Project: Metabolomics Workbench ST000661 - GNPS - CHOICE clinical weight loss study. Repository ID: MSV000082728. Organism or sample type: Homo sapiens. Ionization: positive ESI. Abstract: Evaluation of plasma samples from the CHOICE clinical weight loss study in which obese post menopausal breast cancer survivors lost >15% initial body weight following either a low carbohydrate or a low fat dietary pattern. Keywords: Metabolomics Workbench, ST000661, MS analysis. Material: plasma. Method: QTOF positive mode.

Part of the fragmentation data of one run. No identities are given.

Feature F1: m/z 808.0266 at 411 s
125.000(105)
184.074(999)
185.076(352)
342.312(31)
503.341(49)
504.340(22)
525.377(56)
604.535(26)
625.519(30)
652.541(43)
786.596(206)
786.624(20)
787.600(806)
788.624(61)
789.643(27)

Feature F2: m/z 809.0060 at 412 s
146.981(131)
184.073(299)
465.240(34)
603.535(253)
625.516(805)
749.509(999)
806.003(46)

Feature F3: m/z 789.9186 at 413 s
125.000(29)
184.073(999)
185.076(425)
186.077(292)
187.080(40)
787.110(69)

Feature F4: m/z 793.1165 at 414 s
184.073(29)
651.535(999)
652.537(152)
652.584(25)
786.616(23)

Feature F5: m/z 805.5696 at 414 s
184.073(58)
185.077(18)
263.249(7)
443.251(9)
502.327(100)
504.324(6)
504.345(21)
506.365(84)
603.536(43)
609.254(10)
622.561(6)
625.587(11)
663.438(119)
665.451(17)
665.495(8)
746.497(21)
746.529(38)
765.491(12)
798.617(10)
803.042(7)
805.577(999)

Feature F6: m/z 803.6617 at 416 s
184.074(297)
185.076(13)
186.077(8)
387.285(9)
417.293(6)
437.311(8)
451.336(18)
465.347(18)
604.541(11)
744.589(13)
744.617(7)
745.591(169)
785.662(15)
803.659(999)

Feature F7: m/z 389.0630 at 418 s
116.968(371)
134.980(41)
152.988(30)
195.036(999)
371.056(177)
389.064(57)

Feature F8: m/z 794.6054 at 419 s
184.074(185)
653.550(523)
794.600(999)

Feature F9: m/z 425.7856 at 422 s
110.977(22)
163.015(39)
323.260(74)
345.210(999)
363.217(39)
425.779(210)

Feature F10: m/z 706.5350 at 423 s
86.112(21)
184.075(138)
706.537(999)

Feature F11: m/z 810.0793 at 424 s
86.097(40)
184.074(999)
616.186(107)
750.503(157)
784.607(401)

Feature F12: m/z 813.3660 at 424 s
125.000(42)
184.073(999)
185.076(106)
811.023(25)
811.060(21)

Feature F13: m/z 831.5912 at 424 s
86.101(22)
184.072(181)
185.077(14)
469.228(15)
506.360(91)
528.337(78)
528.359(24)
648.486(35)
648.581(26)
689.442(90)
690.263(9)
772.545(28)
773.627(123)
791.505(19)
828.975(69)
831.592(999)

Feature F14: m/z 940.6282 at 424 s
184.073(204)
746.608(999)

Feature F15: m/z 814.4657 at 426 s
125.001(30)
184.073(999)
185.077(225)
186.079(72)
812.062(33)

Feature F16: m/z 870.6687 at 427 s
184.073(265)
811.558(31)
812.614(999)

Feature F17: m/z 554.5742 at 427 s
252.269(32)
253.271(33)
264.269(292)
265.272(532)
266.276(240)
282.280(34)
283.284(70)
284.285(36)
506.531(23)
518.520(101)
534.527(21)
536.532(999)

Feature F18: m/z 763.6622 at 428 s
86.099(20)
125.000(43)
184.074(999)
185.076(294)
761.184(110)

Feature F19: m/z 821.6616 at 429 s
184.073(999)
185.076(109)
762.606(45)
763.603(723)

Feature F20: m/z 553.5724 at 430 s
252.270(29)
253.273(35)
264.269(389)
265.273(425)
282.280(48)
283.282(61)
505.513(26)
517.519(91)
535.530(999)

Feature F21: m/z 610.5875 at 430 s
59.062(348)
59.073(203)
81.070(75)
109.102(29)
264.263(90)
311.297(196)
312.257(98)
312.276(49)
313.262(98)
313.277(369)
336.267(204)
338.277(128)
338.292(153)
339.280(102)
573.485(66)
575.479(533)
575.500(999)
592.573(540)
593.522(135)

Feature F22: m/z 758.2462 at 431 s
184.074(999)
184.089(192)
617.555(439)

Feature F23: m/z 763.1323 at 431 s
125.000(68)
184.074(999)
185.079(20)
760.145(29)
760.192(41)

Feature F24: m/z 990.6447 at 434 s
184.073(148)
796.624(999)
990.654(209)

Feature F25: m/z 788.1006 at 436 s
125.000(41)
184.073(999)
185.076(251)
186.077(95)
579.533(161)
769.647(35)

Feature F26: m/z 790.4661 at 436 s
125.000(37)
184.074(999)
185.076(257)
186.079(78)
788.123(46)

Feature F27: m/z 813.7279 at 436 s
125.000(34)
184.074(999)
185.077(327)
186.078(115)
795.663(64)
811.094(50)

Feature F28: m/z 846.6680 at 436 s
184.073(398)
788.616(999)

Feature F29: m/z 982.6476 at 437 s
184.073(101)
788.614(999)
982.646(232)

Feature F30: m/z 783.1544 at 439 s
157.104(136)
184.076(800)
269.226(89)
361.269(516)
392.299(999)
589.059(527)
783.157(304)

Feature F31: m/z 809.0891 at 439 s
125.002(24)
146.979(29)
184.072(269)
603.546(42)
624.569(188)
625.572(737)
625.627(32)
626.589(43)
628.596(75)
667.584(92)
748.567(81)
749.495(101)
749.566(999)
749.615(31)
773.598(24)
790.652(48)
806.047(20)

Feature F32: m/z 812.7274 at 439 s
86.099(20)
125.000(53)
184.074(999)
185.076(301)
794.663(115)
810.095(89)

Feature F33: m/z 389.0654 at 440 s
116.969(405)
134.980(37)
152.993(24)
195.036(999)
371.055(154)
389.065(53)

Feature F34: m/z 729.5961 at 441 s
184.069(49)
263.242(33)
264.240(23)
294.322(30)
295.318(56)
306.278(40)
307.300(22)
308.300(33)
337.274(999)
338.277(898)
339.293(94)
340.293(85)
390.282(45)
392.293(402)
393.297(388)
460.278(40)
461.279(46)
467.341(25)
587.563(61)
588.544(413)
711.540(26)
711.564(61)

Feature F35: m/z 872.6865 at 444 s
184.074(187)
814.633(999)

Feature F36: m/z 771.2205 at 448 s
711.464(999)
711.532(500)
727.083(758)
771.220(780)

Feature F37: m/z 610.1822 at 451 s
73.048(17)
147.065(34)
221.085(100)
266.999(103)
281.051(102)
311.262(13)
326.968(24)
355.070(613)
371.102(23)
400.987(76)
415.039(41)
489.057(28)
575.497(15)
577.135(22)
593.147(17)
610.184(999)

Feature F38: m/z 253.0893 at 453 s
59.063(410)
88.938(20)
114.955(30)
116.968(735)
134.979(60)
152.990(31)
159.013(30)
195.035(999)
253.087(73)

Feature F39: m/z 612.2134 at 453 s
73.051(67)
221.083(176)
222.093(145)
223.082(136)
267.000(104)
268.000(78)
268.998(98)
281.048(223)
282.038(58)
282.056(80)
283.050(153)
338.276(72)
355.068(740)
356.069(344)
357.069(999)
400.977(85)
401.977(77)
402.981(175)
415.034(75)
417.037(139)
576.508(104)
579.119(156)

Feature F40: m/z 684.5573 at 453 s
269.228(39)
293.215(27)
293.232(62)
311.238(124)
327.077(87)
339.287(774)
383.137(145)
439.203(503)
495.262(999)
495.299(36)
551.328(301)
607.376(59)
649.489(61)
649.515(260)
663.471(41)
667.456(196)
667.498(103)
667.533(233)
684.562(582)

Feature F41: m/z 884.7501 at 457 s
86.096(21)
86.103(19)
86.109(12)
104.109(27)
198.105(28)
787.617(37)
813.598(57)
824.510(57)
826.628(77)
826.669(313)
881.953(20)
884.760(999)

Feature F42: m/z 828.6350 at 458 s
184.074(183)
198.090(55)
264.275(26)
282.283(22)
300.288(44)
300.305(28)
630.617(103)
648.624(528)
666.639(999)
768.514(30)
769.547(78)
824.654(31)

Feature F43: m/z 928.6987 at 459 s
184.076(23)
236.234(7)
264.269(45)
586.586(42)
586.600(52)
604.605(114)
831.652(111)
928.711(999)

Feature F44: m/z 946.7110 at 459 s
264.269(158)
586.588(231)
604.605(938)
766.658(47)
886.644(101)
928.704(999)

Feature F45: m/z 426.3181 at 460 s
118.918(30)
162.947(247)
184.072(12)
184.091(37)
222.022(48)
264.270(188)
374.377(53)
417.318(188)
426.320(999)

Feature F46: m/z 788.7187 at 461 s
125.000(37)
184.074(999)
185.077(243)
770.663(73)
786.167(74)

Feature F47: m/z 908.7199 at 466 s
184.074(109)
850.667(999)
908.721(161)

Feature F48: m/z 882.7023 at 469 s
184.074(265)
464.348(26)
667.631(31)
824.655(999)
824.711(78)
850.655(35)
850.682(119)
852.657(98)

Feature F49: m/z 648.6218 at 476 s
264.269(603)
282.287(56)
334.168(41)
337.281(61)
351.287(83)
630.619(951)
631.536(56)
648.624(999)

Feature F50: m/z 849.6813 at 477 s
184.074(26)
185.078(7)
644.611(10)
666.616(106)
789.561(17)
790.604(210)
823.669(15)
846.987(14)
849.673(999)

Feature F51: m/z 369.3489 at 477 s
67.055(22)
81.071(32)
109.104(69)
135.116(40)
147.118(133)
149.157(21)
159.114(22)
161.131(194)
175.146(116)
179.178(35)
189.163(36)
215.181(97)
217.197(13)
233.229(54)
243.201(69)
257.222(42)
273.255(15)
369.353(999)

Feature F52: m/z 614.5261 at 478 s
313.274(194)
314.277(299)
315.281(178)
339.290(143)
340.293(329)
341.296(245)
577.517(23)
578.520(60)
579.527(999)
597.533(69)

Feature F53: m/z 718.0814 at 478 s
313.271(18)
314.288(9)
339.293(57)
340.290(28)
411.317(7)
420.820(125)
619.522(26)
709.063(18)
718.082(999)

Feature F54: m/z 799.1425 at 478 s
184.070(50)
217.018(670)
393.045(87)
411.044(999)
587.049(142)
587.067(36)
605.071(530)

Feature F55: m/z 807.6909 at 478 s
184.074(49)
185.078(7)
360.264(6)
361.269(7)
362.281(9)
387.295(15)
388.295(20)
420.332(6)
421.329(15)
446.333(6)
618.636(11)
624.510(10)
624.562(5)
624.628(65)
666.583(8)
748.492(6)
748.556(16)
748.616(170)
789.630(6)
807.692(999)

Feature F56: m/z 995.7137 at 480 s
184.074(150)
801.683(999)
995.717(270)

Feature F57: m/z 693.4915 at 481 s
98.977(16)
293.180(27)
295.195(44)
295.210(57)
321.211(498)
321.232(24)
339.287(30)
377.241(114)
405.327(16)
633.474(712)
691.340(42)
693.497(999)

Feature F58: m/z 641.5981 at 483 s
195.034(36)
339.288(175)
340.292(388)
341.296(447)
342.298(189)
342.321(25)
343.311(23)
604.530(83)
605.546(47)
605.569(39)
606.545(999)
624.556(117)

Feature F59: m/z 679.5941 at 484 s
59.064(645)
59.088(17)
60.068(14)
184.074(43)
195.031(19)
262.249(27)
602.576(33)
602.596(41)
603.594(144)
679.602(999)

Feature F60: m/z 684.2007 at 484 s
73.049(9)
147.067(21)
207.032(26)
221.086(61)
223.064(10)
266.999(28)
281.051(38)
295.101(16)
341.017(202)
355.069(116)
359.023(10)
400.985(37)
429.089(331)
445.117(10)
475.000(7)
475.025(9)
682.059(11)
684.203(999)

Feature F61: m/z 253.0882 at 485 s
59.064(399)
88.937(30)
114.954(30)
116.969(762)
134.979(65)
152.990(21)
195.036(999)
253.089(85)

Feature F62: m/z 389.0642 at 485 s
116.969(337)
134.979(47)
152.990(26)
195.037(999)
371.055(162)
389.065(59)

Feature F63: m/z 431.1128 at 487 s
116.969(220)
134.980(36)
195.037(690)
237.083(999)
